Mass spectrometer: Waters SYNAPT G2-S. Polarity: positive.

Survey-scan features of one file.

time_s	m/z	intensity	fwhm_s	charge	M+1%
1154	452.3938	5.0e2	29	-	-
1154	526.4278	4.3e2	82	-	-
1158	520.3316	7.2e2	138	-	-
1158	763.2274	7.0e2	61	-	-
1158	228.1024	6.6e2	229	-	-
1158	311.2064	6.3e2	32	-	-
1158	828.2601	5.6e2	37	-	-
1158	267.9998	5.0e2	44	-	-
1158	709.1248	3.9e2	74	-	-
1162	838.7756	7.3e2	82	-	-
1162	280.0962	7.3e2	119	-	-
1162	327.3807	7.0e2	240	-	-
1162	658.5070	6.2e2	82	-	-
1162	162.0917	4.8e2	333	-	-
1162	784.4858	4.8e2	29	-	-
1162	817.6638	4.3e2	33	-	-
1162	825.7628	3.8e2	49	-	-
1162	332.2118	3.7e2	61	-	-
1162	502.3721	3.5e2	52	-	-
1162	401.2343	3.0e2	24	-	-
1167	242.2863	1.0e3	25	-	-
1167	753.2354	6.0e2	334	-	-
1167	829.6589	4.7e2	33	-	-
1167	349.1832	4.3e2	69	-	-
1167	267.9951	4.1e2	45	-	-
1167	781.7129	3.4e2	37	-	-
1170	153.1389	8.0e2	143	-	-
1170	631.1101	7.3e2	183	-	-
1170	806.7171	5.5e2	54	-	-
1170	165.1390	3.9e2	57	-	-
1175	824.7690	8.7e2	45	-	-
1175	615.1813	6.7e2	53	-	-
1175	608.3841	6.4e2	248	-	-
1175	696.4335	5.8e2	180	-	-
1175	307.2011	5.2e2	106	-	-
1175	320.7156	5.0e2	167	-	-
1175	758.5635	4.4e2	62	-	-
1175	124.1128	4.4e2	49	-	-
1175	318.2780	4.0e2	77	-	-
1175	628.4944	4.0e2	98	-	-
1179	371.2291	8.7e2	20	-	-
1179	343.0138	6.8e2	70	-	-
1179	315.1769	6.0e2	94	-	-
1179	809.7350	5.5e2	122	-	-
1179	218.1081	5.3e2	139	-	-
1179	783.1462	5.0e2	72	-	-
1179	838.2229	4.9e2	32	-	-
1179	328.2062	4.5e2	32	-	-
1179	389.2493	4.5e2	52	-	-
1179	252.2066	4.4e2	35	-	-
1179	320.2931	4.3e2	61	-	-
1179	817.2533	2.9e2	49	-	-
1182	170.1297	7.1e2	65	-	-
1182	427.3865	4.9e2	28	-	-
1182	188.1278	4.5e2	57	-	-
1182	509.3585	3.6e2	37	-	-
1187	285.2893	3.7e2	28	-	-
1187	279.2063	2.8e2	37	-	-
1190	176.1074	1.0e3	102	-	-
1190	539.1661	6.3e2	62	-	-
1190	292.1906	5.7e2	162	-	-
1190	786.6044	5.3e2	60	-	-
1190	823.7463	5.1e2	72	-	-
1190	178.1435	4.3e2	106	-	-
1190	810.7344	4.1e2	37	1	76
1190	325.2107	3.6e2	78	-	-
1190	117.0914	3.4e2	49	-	-
1190	322.1347	3.0e2	45	-	-
1195	375.2136	6.5e2	114	-	-
1195	577.3656	5.9e2	105	-	-
1195	391.3410	5.7e2	74	-	-
1195	611.3588	5.6e2	65	-	-
1195	836.7690	5.2e2	42	-	-
1195	274.1702	4.5e2	57	-	-
1195	669.4141	3.1e2	33	-	-
1199	652.4104	5.9e2	57	-	-
1199	335.1672	5.3e2	106	-	-
1199	540.4431	4.9e2	102	-	-
1199	379.1943	3.6e2	33	-	-
1199	215.1276	3.4e2	37	-	-
1204	838.2337	7.5e2	101	-	-
1204	717.3623	4.9e2	45	-	-
1204	496.4186	4.6e2	159	-	-
1204	423.2395	4.5e2	65	-	-
1204	728.2152	4.0e2	28	-	-
1204	781.7018	2.9e2	49	-	-
1207	824.7557	8.7e2	32	-	-
1207	129.1031	5.3e2	85	-	-
1207	539.1581	5.2e2	117	-	-
1207	614.4803	5.1e2	208	-	-
1207	732.5456	3.5e2	24	-	-
1207	311.2677	2.9e2	37	-	-
1211	708.1344	7.0e2	28	-	-
1211	193.1429	6.8e2	40	-	-
1211	584.4747	3.9e2	33	-	-
1211	527.2415	3.6e2	37	-	-
1211	633.1067	3.4e2	28	-	-
1211	320.2929	3.3e2	37	-	-
1215	706.1387	1.1e3	49	-	-
1215	614.1712	9.1e2	35	-	-
1215	416.0381	8.8e2	21	-	-
1215	252.1709	7.3e2	77	-	-
1215	296.2945	7.2e2	106	-	-
1215	825.7729	4.8e2	35	-	-
1215	165.1391	3.7e2	32	-	-
1215	561.3718	3.2e2	33	-	-
1215	241.2334	3.2e2	28	-	-
1215	849.4425	2.9e2	24	-	-
1219	701.4048	4.7e2	74	-	-
1219	402.4082	3.2e2	65	-	-
1224	787.5999	4.9e2	40	-	-
1224	520.1392	4.4e2	85	-	-
1224	523.3010	3.8e2	53	-	-
1224	783.1434	3.3e2	53	-	-
1224	132.0578	2.7e2	28	-	-
1224	696.4287	2.2e2	28	-	-
1227	119.0873	4.7e2	105	-	-
1227	149.0825	4.1e2	89	-	-
1227	208.0326	3.7e2	33	-	-
1227	278.1054	3.3e2	28	-	-
1232	497.2333	7.0e2	119	-	-
1232	541.2613	7.0e2	78	-	-
1232	811.7578	3.9e2	78	-	-
1236	309.2189	8.7e2	33	-	-
1236	117.1140	8.1e2	42	-	-
1236	155.0879	6.7e2	50	-	-
1236	427.3909	4.0e2	28	-	-
1239	192.1383	1.4e3	171	-	-
1239	805.2500	6.8e2	49	-	-
1239	824.7685	5.7e2	42	-	-
1239	210.1750	3.7e2	25	-	-
1244	343.2930	7.1e2	33	-	-
1244	693.1682	4.7e2	37	-	-
1244	780.7012	3.0e2	28	-	-
1247	567.3290	4.9e2	17	-	-
1247	788.6096	4.2e2	32	-	-
1247	808.7415	3.5e2	62	-	-
1247	503.3310	3.1e2	32	-	-
1247	411.1814	2.9e2	21	-	-
1252	445.2903	5.1e2	89	-	-
1252	750.5627	3.9e2	35	-	-
1256	763.2077	9.4e2	20	-	-
1256	266.1955	4.2e2	24	-	-
1256	223.0632	3.2e2	37	-	-
1260	539.1650	5.2e2	52	-	-
1260	365.1336	4.0e2	45	-	-
1260	405.2246	3.8e2	32	-	-
1260	279.2053	3.1e2	64	-	-
1260	285.2897	2.9e2	50	-	-
1264	823.7528	6.1e2	166	-	-
1264	459.3071	4.3e2	35	-	-
1264	728.5919	3.7e2	53	-	-
1264	101.0606	3.5e2	73	-	-
1267	696.4384	4.7e2	60	-	-
1267	477.2961	3.9e2	42	-	-
1267	329.2112	3.2e2	40	-	-
1267	224.1641	3.2e2	45	-	-
1267	839.2278	2.6e2	37	-	-
1272	388.3937	8.5e2	65	-	-
1272	680.4829	5.4e2	52	-	-
1272	357.0134	4.7e2	69	-	-
1272	794.7247	4.6e2	45	-	-
1272	164.1071	3.5e2	77	-	-
1272	280.1876	3.1e2	33	-	-
1276	836.7595	4.7e2	72	-	-
1276	322.1328	4.6e2	73	-	-
1276	834.7467	4.4e2	45	-	-
1276	291.9941	3.9e2	37	-	-
1276	611.3531	3.7e2	37	-	-
1276	261.1953	3.7e2	94	-	-
1276	335.1660	3.6e2	53	-	-
1276	632.1040	2.8e2	33	-	-
1276	155.1559	2.8e2	57	-	-
1281	729.2205	4.9e2	146	-	-
1281	319.2824	4.7e2	90	-	-
1281	376.3593	4.7e2	52	-	-
1281	577.3709	4.5e2	32	-	-
1281	235.1818	4.4e2	109	-	-
1281	768.7011	4.2e2	53	-	-
1281	250.1931	4.1e2	21	-	-
1281	329.1924	3.6e2	85	-	-
1284	783.1385	6.9e2	28	-	-
1284	415.2519	6.4e2	151	-	-
1284	262.1808	5.2e2	57	-	-
1284	154.1229	4.6e2	85	-	-
1284	810.7544	4.3e2	50	-	-
1284	479.2755	4.1e2	53	-	-
1284	389.2512	4.1e2	37	-	-
1289	238.1805	5.2e2	28	-	-
1289	309.1891	4.3e2	28	-	-
1289	311.2671	3.7e2	32	-	-
1289	503.3343	3.0e2	25	-	-
1292	710.2073	8.1e2	60	-	-
1292	810.7438	6.2e2	33	-	-
1292	268.9784	5.0e2	94	-	-
1292	335.1099	4.7e2	28	-	-
1292	212.1652	4.4e2	60	-	-
1292	237.0792	3.8e2	49	-	-
1292	358.0656	3.7e2	70	-	-
1292	570.5970	3.6e2	57	-	-
